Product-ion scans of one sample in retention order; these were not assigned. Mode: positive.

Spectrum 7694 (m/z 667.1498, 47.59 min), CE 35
# m/z,intensità
271.0326,178
287.0972,144
519.1099,55
535.1210,170
649.1618,999
650.1534,46

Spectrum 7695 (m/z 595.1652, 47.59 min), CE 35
# m/z,intensità
301.0464,656
302.0963,999
462.9772,158
464.0479,645
552.1744,47

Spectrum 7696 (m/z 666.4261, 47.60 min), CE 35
# m/z,intensità
309.0215,42
649.1529,999

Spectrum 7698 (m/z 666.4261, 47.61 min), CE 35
# m/z,intensità
309.1638,52
648.5577,113
649.3090,999

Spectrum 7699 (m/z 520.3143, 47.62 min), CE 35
# m/z,intensità
190.9524,115
235.1187,75
272.0869,56
278.9021,79
322.9651,87
367.1186,50
485.0090,999

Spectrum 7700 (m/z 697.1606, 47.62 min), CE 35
# m/z,intensità
301.9956,85
317.0618,999
565.0175,613

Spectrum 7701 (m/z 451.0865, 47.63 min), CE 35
# m/z,intensità
202.9984,999

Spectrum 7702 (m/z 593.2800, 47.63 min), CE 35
# m/z,intensità
264.7656,87
271.1784,145
316.7999,110
324.1868,84
368.0287,101
385.1867,87
403.8411,136
411.2116,83
412.2931,92
421.7218,178
427.3568,78
430.3899,138
431.1754,167
440.8843,163
443.2620,80
469.9138,95
518.3190,104
521.3198,102
557.1288,109
565.1946,88
575.1758,999
576.3163,482

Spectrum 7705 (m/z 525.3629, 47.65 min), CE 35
# m/z,intensità
149.0636,84
289.0684,190
327.1589,112
341.1520,81
345.1980,179
361.1850,219
363.2247,216
389.3438,999
390.3386,144
403.2026,126
439.4417,104
443.9271,116
462.3487,104
463.2444,147
467.3304,115
480.6573,94
481.2782,283
488.3007,117
489.0096,169
493.3658,95
506.7553,650
507.3633,974

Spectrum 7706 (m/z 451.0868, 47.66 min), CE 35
# m/z,intensità
203.0050,999
230.9306,40

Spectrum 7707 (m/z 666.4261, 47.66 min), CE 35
# m/z,intensità
271.0384,109
287.0762,83
519.1335,52
535.0645,108
649.1656,999
650.2067,134

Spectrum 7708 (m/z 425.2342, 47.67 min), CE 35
# m/z,intensità
146.9486,164
203.1146,76
205.0547,999
261.1928,59
277.2589,46
279.1787,476
407.1899,380

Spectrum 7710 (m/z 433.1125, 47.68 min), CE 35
# m/z,intensità
271.0745,999

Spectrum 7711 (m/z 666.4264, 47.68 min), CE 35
# m/z,intensità
271.0605,89
287.1490,63
535.0685,72
649.1891,999
650.1893,151

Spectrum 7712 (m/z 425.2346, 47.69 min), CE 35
# m/z,intensità
147.0030,157
203.1413,69
205.0420,999
261.2083,55
277.1705,42
279.2339,429
407.2815,301

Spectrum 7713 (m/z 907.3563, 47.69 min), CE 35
# m/z,intensità
263.0969,133
277.1501,103
315.1914,74
333.1299,999
393.1067,130
425.1735,73
469.1063,111
511.2750,103
539.1127,93
581.2707,50
585.3337,171
609.2509,104
611.2916,159
707.2744,52
720.5659,57
721.1887,516
725.2202,74
763.3998,126
791.3095,370
819.2543,223
871.2696,50
889.3091,289

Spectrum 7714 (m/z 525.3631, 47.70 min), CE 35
# m/z,intensità
277.2929,83
335.3419,115
337.3087,95
345.1431,329
362.9921,173
380.3451,63
389.3159,702
390.2499,124
419.3439,107
436.2986,57
460.9518,57
463.2294,58
465.1516,108
465.9329,57
467.3478,156
471.1588,51
481.3909,346
488.9444,295
494.5580,108
497.5804,68
506.2883,171
507.2017,999

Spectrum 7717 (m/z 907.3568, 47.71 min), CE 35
# m/z,intensità
263.1156,159
277.0233,142
297.1542,66
303.1048,56
315.2238,78
333.1273,999
393.0844,140
425.2297,82
469.2928,93
495.2808,97
511.1436,104
539.1129,105
585.2905,220
609.0991,135
611.2550,166
707.2341,59
721.1663,668
725.1957,93
763.3284,195
791.2510,395
819.2001,309
889.2726,280

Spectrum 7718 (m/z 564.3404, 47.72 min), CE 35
# m/z,intensità
191.0460,115
235.0486,157
279.0026,101
323.0413,66
367.1203,72
410.8686,72
528.9869,999

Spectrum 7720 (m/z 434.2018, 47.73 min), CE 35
# m/z,intensità
271.0588,427
272.1052,999

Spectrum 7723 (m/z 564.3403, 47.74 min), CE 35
# m/z,intensità
190.9462,132
234.9817,178
279.0931,91
323.0629,65
367.0137,82
411.0730,60
528.9660,999

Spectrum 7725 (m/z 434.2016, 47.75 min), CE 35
# m/z,intensità
271.0527,399
272.0578,999

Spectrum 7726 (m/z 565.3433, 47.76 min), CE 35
# m/z,intensità
190.9298,120
235.0075,144
271.0567,986
278.9391,108
323.0682,74
367.0120,104
403.1797,51
411.0239,65
433.0782,445
528.4689,218
529.0916,999
530.0532,163

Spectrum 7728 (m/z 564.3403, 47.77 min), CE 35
# m/z,intensità
191.0503,98
234.9663,124
271.1017,535
278.8996,76
322.9839,65
366.9602,83
411.0331,46
433.0209,254
529.0303,999
530.1815,95

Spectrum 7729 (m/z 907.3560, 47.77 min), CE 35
# m/z,intensità
263.1331,142
264.1130,134
277.1336,131
315.2307,138
333.1871,999
334.1426,716
393.0751,133
394.1277,101
568.2505,112
585.2443,143
586.2942,223
610.0894,117
611.3108,131
612.2763,250
721.3028,212
722.2557,785
764.3571,173
791.4653,104
792.2399,594
820.3694,409
872.1559,121
890.3387,536

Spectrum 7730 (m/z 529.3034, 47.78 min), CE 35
# m/z,intensità
178.9309,90
189.0429,222
191.0043,642
233.0942,159
234.9930,557
277.1417,112
279.0279,314
301.3242,122
322.9152,188
367.0765,180
391.3820,103
397.0978,226
411.0493,197
441.1939,154
453.3625,79
467.1313,125
469.0746,84
485.4080,230
486.9377,174
488.1852,400
493.2001,595
511.2363,999

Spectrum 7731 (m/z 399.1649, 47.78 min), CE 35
# m/z,intensità
126.9099,121
133.1384,337
134.9533,113
151.1469,621
189.0065,254
213.0810,376
231.1017,537
241.1559,196
245.2611,105
259.0247,432
271.2161,128
276.9228,468
299.0748,149
309.1108,136
313.0096,114
319.1822,104
335.2020,120
337.0878,525
353.3018,255
355.1716,106
367.0901,157
381.2813,999

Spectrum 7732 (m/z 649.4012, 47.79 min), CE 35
# m/z,intensità
265.0798,40
271.0686,999
517.0804,195
519.1072,41
563.1375,105
605.2784,69
631.2216,161

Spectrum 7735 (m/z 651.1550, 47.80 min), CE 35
# m/z,intensità
271.0724,999
272.1542,784
433.2358,119
434.0854,169
519.0815,122
520.1880,221

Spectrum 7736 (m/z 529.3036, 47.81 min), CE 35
# m/z,intensità
189.0308,280
191.0659,999
232.9718,107
235.0398,907
278.8879,235
308.9711,77
321.0139,92
323.0583,328
365.2377,185
367.0173,267
397.2502,189
409.3300,86
410.9471,151
475.2393,158
485.2197,187
486.5557,94
487.7398,469
493.2248,177
497.1133,75
511.3023,493
512.3181,92
520.4839,77

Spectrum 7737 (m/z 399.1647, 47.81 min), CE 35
# m/z,intensità
126.8568,279
133.0645,263
146.9818,179
151.0036,388
173.0895,299
213.0377,266
231.0295,803
235.1679,161
241.1237,161
245.0397,143
248.9925,236
259.0975,679
276.8447,404
290.9706,109
295.1326,150
313.1248,246
335.1922,159
353.2456,205
355.0209,129
363.1830,270
371.2146,124
381.0650,999

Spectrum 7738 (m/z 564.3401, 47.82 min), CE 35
# m/z,intensità
190.9682,74
192.0276,45
234.9125,85
236.0207,69
271.1017,183
272.1615,168
278.9225,60
279.9943,55
324.0289,56
411.9996,56
433.0587,79
434.1464,117
529.3603,199
530.1232,999
531.0587,220

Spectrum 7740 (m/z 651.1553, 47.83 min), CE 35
# m/z,intensità
271.0847,999
433.0867,156
519.1843,123

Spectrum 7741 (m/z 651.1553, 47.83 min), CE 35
# m/z,intensità
271.0684,999
272.0416,930
433.0369,111
434.1525,214
519.0323,87
520.0959,264
565.8475,51

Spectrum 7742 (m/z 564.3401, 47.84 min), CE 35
# m/z,intensità
191.0182,78
192.0297,52
235.0623,72
235.9831,75
271.0403,154
272.0530,150
279.9725,53
324.0107,44
368.0734,53
411.9482,52
433.0875,43
434.1656,114
529.4034,209
530.1015,999
531.1550,283

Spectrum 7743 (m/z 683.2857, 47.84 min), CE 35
# m/z,intensità
467.3666,50
493.2307,58
524.4239,175
525.1848,999
526.2336,94
615.2990,47
633.1939,104
646.4562,80
647.2979,375
650.1826,62
651.2817,383
664.3008,50
665.1936,240

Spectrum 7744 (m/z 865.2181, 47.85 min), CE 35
# m/z,intensità
286.3337,71
317.0621,124
421.3807,71
439.0599,66
451.2216,71
518.9114,88
533.3071,183
562.0887,75
571.4344,100
622.5274,182
637.2513,145
667.5230,83
685.0506,79
689.4968,999
703.4708,345
707.5373,216
715.3330,87
739.3867,233
807.4230,125
829.0369,182
846.5460,172
847.4313,592

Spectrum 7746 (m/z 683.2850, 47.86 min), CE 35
# m/z,intensità
467.2679,46
493.1523,54
525.0872,999
526.2581,69
615.1594,44
633.1752,112
646.2945,51
647.2272,347
650.3214,60
651.2959,314
664.2936,48
665.1985,221

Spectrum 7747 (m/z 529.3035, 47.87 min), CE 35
# m/z,intensità
179.8256,113
189.0177,332
190.8559,999
191.8542,345
234.1723,184
235.0755,447
236.1073,328
278.7825,212
279.7993,276
320.7465,105
322.0877,342
324.3087,140
381.4530,175
470.3826,143
486.3031,254
487.3909,122
489.1685,276
494.1849,187
506.1920,131
512.1454,584
513.4115,394
514.2120,141

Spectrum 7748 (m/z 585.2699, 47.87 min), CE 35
# m/z,intensità
405.3711,51
409.2596,70
421.2585,64
423.2411,46
449.2833,999
462.9663,43
525.2794,42
541.2103,146
566.2453,42
567.3192,283

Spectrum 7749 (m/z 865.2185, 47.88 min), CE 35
# m/z,intensità
271.1258,359
295.1084,305
323.3042,270
441.4438,232
509.1389,263
540.5644,472
587.3767,377
595.4908,228
612.8223,272
684.9577,922
688.1954,226
689.3705,981
702.5435,629
703.4545,790
745.5711,281
807.2558,323
817.4056,370
819.2601,316
820.8368,313
833.2932,350
846.8754,516
847.4935,999

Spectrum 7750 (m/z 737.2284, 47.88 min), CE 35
# m/z,intensità
271.0341,999
433.0374,491
575.2286,90

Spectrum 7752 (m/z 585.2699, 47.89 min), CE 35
# m/z,intensità
208.9295,45
229.0430,56
275.0729,45
361.0846,57
405.4075,45
421.4421,49
422.9676,46
449.3218,999
450.4112,55
469.9567,147
510.5789,42
519.1934,60
541.2385,236
549.3865,93
555.2299,57
567.1492,440

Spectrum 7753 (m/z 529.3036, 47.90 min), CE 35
# m/z,intensità
179.9862,215
191.0578,967
192.0247,530
235.1844,864
236.0632,683
275.1290,212
277.0217,346
279.1058,165
279.9788,488
297.2676,171
323.1251,249
368.1120,173
374.3909,181
448.0268,189
480.0494,170
484.7365,218
486.1629,282
488.0433,159
489.1714,392
494.2357,247
512.1441,999
513.3724,299

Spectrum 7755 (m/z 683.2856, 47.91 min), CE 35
# m/z,intensità
467.2106,68
493.1721,53
511.0648,44
525.2021,999
526.2458,513
615.2425,43
623.2031,41
633.2370,100
634.3171,74
647.2493,378
648.1602,252
651.2545,483
652.2137,283
665.1839,253
666.2613,148

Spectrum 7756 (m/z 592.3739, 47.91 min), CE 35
# m/z,intensità
191.0711,510
234.9971,689
265.0866,43
277.0522,51
278.9105,295
322.9319,210
366.9281,265
371.3694,55
411.0570,127
469.0868,45
529.0882,999
575.1805,101

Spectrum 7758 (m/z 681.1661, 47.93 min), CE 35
# m/z,intensità
286.0603,90
301.1080,999
463.1383,240
523.3065,128
524.4570,66
525.2071,263
663.1501,51

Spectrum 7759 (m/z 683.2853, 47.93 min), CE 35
# m/z,intensità
467.3170,63
493.1685,53
525.1852,999
526.2045,587
633.1892,103
634.1808,89
647.1491,376
648.1935,314
651.2435,485
652.2648,352
665.1674,225
666.1607,182

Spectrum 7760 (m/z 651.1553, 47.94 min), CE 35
# m/z,intensità
271.0842,999
272.0840,745
273.0781,636
405.1726,45
433.1710,70
434.0511,44
435.0518,116
519.0495,176
520.0937,178
521.1665,880
567.1251,77
635.2280,102

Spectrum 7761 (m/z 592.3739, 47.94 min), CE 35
# m/z,intensità
223.2339,216
234.7318,462
240.0104,341
278.9230,524
290.2049,316
323.0510,153
336.7808,329
367.1788,993
395.3270,400
426.3575,252
486.9890,343
494.1851,216
510.9007,131
529.0524,999
529.7008,304
546.2592,429
548.3690,448
562.3661,451
563.4301,221
564.4707,372
574.1274,521
575.4761,228

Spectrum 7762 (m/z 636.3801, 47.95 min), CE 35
# m/z,intensità
190.8252,54
234.9602,161
278.9433,138
323.0966,159
367.1898,103
411.1989,89
455.1148,57
517.1985,54
572.9845,125
619.0634,999

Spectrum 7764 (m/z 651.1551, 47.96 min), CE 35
# m/z,intensità
271.0677,967
272.0370,630
273.1406,580
405.0936,69
434.1880,42
435.2042,97
519.1569,204
520.1840,347
521.0730,999
567.1170,63
635.1587,55

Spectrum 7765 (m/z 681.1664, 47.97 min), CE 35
# m/z,intensità
286.0875,90
301.0551,999
463.0811,245
523.2442,75
525.2241,159

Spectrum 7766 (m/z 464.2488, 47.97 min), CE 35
# m/z,intensità
192.0964,102
195.7733,280
212.1006,162
231.0516,116
239.0738,136
241.2432,153
271.9976,196
283.7901,161
300.0664,112
301.0488,279
302.2698,697
309.8671,109
335.1925,219
368.2346,206
389.8692,113
405.2306,95
407.4624,396
414.9949,291
419.9209,213
443.3743,296
446.2833,999
447.3083,101

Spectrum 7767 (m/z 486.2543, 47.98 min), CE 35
# m/z,intensità
145.0534,47
162.8647,94
269.0811,123
287.3299,53
293.0998,41
302.9861,48
305.1346,74
320.0709,87
320.8641,737
338.3665,277
339.0477,999
383.9067,45
434.1599,42
451.1710,171
467.2317,40
467.9957,53
468.7058,490
476.6557,81

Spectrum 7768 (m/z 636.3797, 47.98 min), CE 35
# m/z,intensità
190.9645,82
235.1786,127
265.1497,45
279.0496,180
309.1232,41
323.0722,199
367.1855,99
411.0106,143
455.1666,115
517.1660,55
564.0428,41
572.9826,207
618.5728,266
619.2674,999

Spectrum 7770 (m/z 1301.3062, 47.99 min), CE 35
# m/z,intensità
1120.3958,253
1125.2968,996
1137.6030,277
1256.6121,206
1282.5255,999

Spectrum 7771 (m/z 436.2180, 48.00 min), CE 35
# m/z,intensità
268.0755,172
271.9379,813
273.0912,213
274.1622,999
301.0430,102
335.0219,122
336.1046,140
340.2369,89
351.2211,237
365.3190,74
366.1327,173
377.1652,87
379.1824,223
391.0618,213
392.2951,179
393.3026,701
400.7258,251
405.1069,74
406.1930,109
408.3045,315
418.4653,666
421.1622,325

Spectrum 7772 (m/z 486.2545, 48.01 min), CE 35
# m/z,intensità
163.0438,212
302.8282,111
305.1943,53
317.0024,62
320.3940,354
321.0615,497
338.6544,999
339.3450,65
344.1962,77
347.1283,44
384.2008,217
384.9456,47
394.3036,42
433.2614,44
442.1480,176
450.3287,191
453.2740,55
462.8680,75
467.1828,121
468.1117,497
468.9520,298
477.2741,73

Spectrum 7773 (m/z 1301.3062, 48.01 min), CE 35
# m/z,intensità
635.3516,427
977.3337,322
1139.3040,621
1176.3779,806
1283.8779,999

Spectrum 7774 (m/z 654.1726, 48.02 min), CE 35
# m/z,intensità
271.0665,419
272.0054,460
273.0190,308
274.1440,185
404.1920,53
405.2236,76
519.5175,149
520.2800,268
521.0828,269
522.0696,999
636.1328,56

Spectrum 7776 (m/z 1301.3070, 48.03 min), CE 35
# m/z,intensità
1179.5515,999

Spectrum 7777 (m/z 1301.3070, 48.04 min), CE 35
# m/z,intensità
451.1116,534
977.4984,365
991.1023,364
1001.3833,834
1238.6544,999

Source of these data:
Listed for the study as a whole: Petroselinum crispum, blank sample
MS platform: LTQ-FT (Thermo Fisher Scientific)
Run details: treatment: greenhouse grown, 15N labeled; tissue: shoot; cultivar: Paramount; organism: Petroselinum crispum
Data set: LC-MS analysis of parsley
